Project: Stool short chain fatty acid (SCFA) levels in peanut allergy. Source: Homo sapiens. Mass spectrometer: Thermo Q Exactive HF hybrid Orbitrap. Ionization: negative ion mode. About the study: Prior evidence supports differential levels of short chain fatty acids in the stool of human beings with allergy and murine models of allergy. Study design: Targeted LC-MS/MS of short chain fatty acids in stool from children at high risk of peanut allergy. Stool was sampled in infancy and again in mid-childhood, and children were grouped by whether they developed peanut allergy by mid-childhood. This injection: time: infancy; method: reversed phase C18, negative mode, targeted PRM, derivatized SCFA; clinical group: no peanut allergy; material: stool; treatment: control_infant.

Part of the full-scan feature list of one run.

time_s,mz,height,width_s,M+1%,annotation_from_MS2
247,182.8996,7.2e4,20,-,
247,161.1004,3.4e4,5,-,
247,185.9157,3.3e4,50,-,
247,251.8639,2.7e4,18,-,
247,205.8397,8.3e5,55,-,
247,192.9286,6.5e5,35,4,
247,173.9257,4.7e5,18,3,
247,232.0035,3.6e5,5,7,
247,195.8106,1.9e5,23,-,
247,261.8514,1.8e5,56,-,
247,199.8048,1.2e5,22,-,
247,165.8938,1.0e5,15,-,
247,153.8679,6.9e4,12,-,
247,263.8899,5.9e4,34,-,
247,219.9500,5.9e4,18,-,
247,246.8867,5.0e4,37,-,
247,218.8538,2.9e4,15,-,
247,209.9212,2.9e4,14,-,
247,253.8610,2.8e4,20,-,
247,171.9312,2.6e4,11,-,
248,189.8704,6.8e4,28,-,
248,174.8867,8.4e4,53,-,
248,252.9038,4.9e4,90,-,
248,256.8468,2.6e4,20,-,
248,216.8537,7.6e4,21,-,
248,219.8626,4.9e4,55,-,
248,328.9043,4.4e4,28,-,
248,179.8414,4.0e4,26,-,
248,201.8019,3.4e4,15,-,
248,264.8597,2.5e4,13,-,
249,177.8443,4.1e4,23,-,
249,215.8684,4.5e5,70,-,
249,184.9156,2.7e5,91,-,
249,197.8077,2.6e5,24,-,
249,227.8945,1.3e5,102,-,
249,309.8570,5.8e4,21,-,
249,201.9059,2.5e4,41,-,
249,239.9032,1.0e5,112,-,
249,170.9436,4.7e4,3,-,
250,311.8340,3.0e4,39,-,
250,171.8313,7.2e4,8,-,
250,324.8593,3.2e4,41,-,
251,261.8928,7.4e4,98,-,
251,176.8836,3.2e4,30,-,
252,208.9315,4.9e4,70,-,
252,329.8390,4.2e4,43,-,
253,352.8726,2.6e4,52,-,
253,279.9551,2.9e4,98,-,
254,171.8313,6.5e4,2,-,
254,273.9189,4.6e4,98,-,
254,209.9352,3.5e4,59,-,
255,271.9217,1.2e5,100,-,
255,349.9381,4.9e4,99,-,
255,356.8313,3.3e4,61,-,
255,170.9437,5.1e4,9,-,
256,189.9208,4.7e4,34,-,
256,293.8854,3.0e4,75,-,
256,331.9331,7.4e4,138,-,
257,171.8313,8.1e4,7,-,
257,307.8754,3.0e4,37,-,
257,241.8827,1.1e5,76,-,
257,365.8843,3.9e4,117,-,
258,327.9745,4.2e4,96,-,
258,233.9469,3.4e4,66,-,
259,252.9166,5.1e4,130,-,
259,281.9505,4.0e5,146,-,
259,352.8543,1.6e5,98,-,
260,235.9443,7.4e4,98,-,
261,281.0896,7.1e4,5,-,
261,283.9137,2.8e4,83,-,
261,235.8619,2.6e4,4,-,
262,303.9141,2.9e5,171,-,
262,282.9502,2.8e4,100,-,
264,253.9554,7.0e4,85,-,
264,322.1162,3.3e4,4,-,
264,235.9906,2.6e4,9,-,
265,170.9437,5.2e4,7,-,
266,170.9437,4.8e4,5,-,
268,420.8421,4.1e4,65,-,
268,232.9150,2.8e4,15,-,
270,180.9231,3.4e4,20,-,
271,157.0112,7.7e4,106,-,
272,266.0900,2.5e5,4,12,
272,302.0667,3.5e4,4,-,
272,237.0630,3.0e4,5,-,
272,223.0837,2.9e4,4,-,
272,171.8313,8.6e4,13,-,
274,170.9437,4.7e4,5,-,
274,286.9087,2.6e4,101,-,
277,239.1230,8.2e4,1,-,
277,245.1607,5.3e4,1,-,
277,236.1041,5.0e4,1,-,
277,170.9437,4.9e4,2,-,
277,291.0079,2.6e4,1,-,
277,160.9348,3.7e4,90,-,
278,232.9150,2.7e4,9,-,
278,177.1288,7.7e4,4,12,
279,235.9904,2.6e4,11,-,
282,170.9437,4.7e4,3,-,
283,181.1540,6.6e4,4,-,
283,251.0789,8.5e4,5,-,
284,210.0518,1.6e5,4,11,
285,170.9437,4.6e4,4,-,
286,229.9879,6.2e4,4,-,
286,235.9908,2.6e4,24,-,
287,180.9231,4.1e4,16,-,
288,170.9437,4.7e4,2,-,
289,224.0677,2.7e5,4,10,
289,171.8312,9.6e4,36,-,
292,173.8287,3.6e4,92,-,
296,295.1052,8.2e4,3,14,
298,279.0739,7.5e4,3,15,
298,170.9437,4.5e4,9,-,
303,180.9231,3.5e4,7,-,
303,357.0848,2.9e5,3,17,
306,170.9437,4.6e4,2,-,
306,197.9229,6.6e4,24,-,
307,323.1003,3.7e4,3,-,
307,175.1162,7.6e4,3,10,
309,170.9437,4.5e4,2,-,
309,234.7617,3.0e4,5,-,
309,326.0748,1.1e5,4,-,
310,359.9700,5.2e4,4,-,
310,361.9678,2.9e4,4,-,
310,263.0790,4.7e6,4,12,
310,299.0557,1.6e5,4,12,
310,381.0152,6.9e4,3,9,
310,408.0018,6.6e4,4,11,
310,399.0541,3.7e4,3,-,
310,361.0468,3.7e4,3,18,
310,321.0377,3.4e4,4,-,
310,331.0666,2.3e5,4,13,
310,264.0764,6.6e4,3,-,
310,232.7642,4.1e4,5,-,
310,180.9231,4.1e4,8,-,
311,230.7664,3.3e4,5,-,
312,170.9436,4.5e4,2,-,
313,170.9436,4.3e4,1,-,
313,280.1056,8.3e4,3,11,
315,170.9437,4.5e4,2,-,
317,282.0737,1.1e5,3,14,
317,170.9437,4.8e4,2,-,
318,420.2739,3.5e4,3,25,
319,170.9437,4.4e4,2,-,
320,169.8334,3.0e5,30,-,
320,167.8361,2.6e5,97,-,
320,171.8312,1.0e5,30,-,
322,268.1136,2.8e4,4,-,
322,175.1162,9.9e4,3,11,
322,265.0947,5.9e4,3,14,
324,170.9437,5.1e4,4,-,
328,180.9231,3.8e4,12,-,
328,224.0677,8.6e5,3,10,
328,166.0139,4.8e4,1,-,
329,260.0447,4.5e4,3,-,
329,287.0638,3.4e4,3,-,
329,232.9150,3.1e4,55,-,
330,180.9230,3.9e4,3,-,
330,173.0814,4.6e4,3,10,
332,180.0410,1.7e6,9,8,C7H6N3O3-
332,216.0181,8.9e4,9,9,
332,170.9437,4.7e4,3,-,
332,278.9303,3.7e4,9,-,
332,276.9325,5.6e4,9,-,
333,243.0373,8.0e4,9,-,
333,180.9230,4.1e4,2,-,
334,279.1104,5.8e4,3,14,
335,320.0506,2.8e4,4,-,
335,252.0629,4.5e5,4,12,C10H10N3O5-
335,170.9437,4.6e4,2,-,
337,180.9231,3.9e4,4,-,
337,329.1374,2.6e4,3,-,
338,346.1163,5.0e4,3,17,
339,170.9437,4.9e4,3,-,
340,197.0264,8.9e4,1,-,
341,171.8314,3.5e4,2,-,
341,232.7641,4.3e4,12,-,
341,230.7664,3.7e4,11,-,
341,197.1260,1.4e5,2,-,
341,195.0604,1.3e5,1,-,
341,180.9231,5.3e4,5,-,
341,170.9437,4.9e4,3,-,
342,178.8149,2.9e4,12,-,
343,244.0849,4.7e4,6,-,
343,180.9231,5.8e4,2,-,
343,170.9436,4.8e4,1,-,
343,287.1082,3.8e4,5,-,
343,299.0557,7.1e4,3,16,
343,315.0124,5.7e4,5,-,
343,178.0253,3.6e4,6,-,
344,197.0755,3.3e7,6,9,
344,243.0816,4.4e5,6,-,
344,395.1598,6.3e4,4,21,
344,263.0789,6.2e4,3,-,
344,450.0720,5.4e4,5,-,
344,299.0015,4.7e4,5,-,
344,295.0532,4.5e4,5,-,
344,233.0527,2.9e6,6,9,
344,260.0720,8.0e5,6,10,
344,198.0729,3.4e5,6,8,
